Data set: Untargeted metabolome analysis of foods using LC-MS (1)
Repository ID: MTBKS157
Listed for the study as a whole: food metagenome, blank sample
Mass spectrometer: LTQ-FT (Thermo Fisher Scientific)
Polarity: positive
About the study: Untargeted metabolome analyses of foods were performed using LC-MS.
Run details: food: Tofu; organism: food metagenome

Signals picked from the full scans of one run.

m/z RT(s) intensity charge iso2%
1029.195 2719 4.4e4 1 -
534.162 2719 4.0e4 - -
562.070 2719 3.7e4 - -
517.714 2719 3.6e4 - -
516.970 2719 3.1e4 - -
677.021 2719 3.1e4 - -
573.084 2719 3.0e4 - -
424.955 2719 2.8e4 - -
563.833 2719 2.7e4 - -
1058.146 2719 2.7e4 - -
610.562 2719 2.6e4 - -
679.883 2719 2.6e4 2 -
615.792 2719 2.5e4 - -
394.600 2719 2.3e4 - -
706.219 2723 2.8e4 - -
522.094 2723 2.4e4 - -
1035.187 2724 5.0e4 1 15
613.811 2724 4.2e4 - -
534.105 2724 3.6e4 - -
285.076 2724 2.1e4 - -
807.163 2726 2.7e4 - -
613.802 2726 2.4e4 - -
806.961 2728 2.3e4 - -
521.130 2732 4.7e4 1 -
690.523 2732 2.3e4 - -
1052.797 2737 4.0e4 1 -
1052.547 2737 3.6e4 2 -
1053.299 2737 2.4e4 - -
1123.560 2738 5.3e4 1 24
373.113 2738 4.4e4 1 -
689.281 2740 3.6e4 1 -
705.255 2740 2.6e4 1 -
371.207 2740 2.1e4 - -
776.139 2745 3.8e4 - -
776.340 2745 3.1e4 - -
1270.120 2745 3.0e4 1 -
720.211 2745 2.5e4 - -
515.213 2746 7.8e4 1 -
798.759 2746 2.5e4 - -
798.558 2746 2.5e4 - -
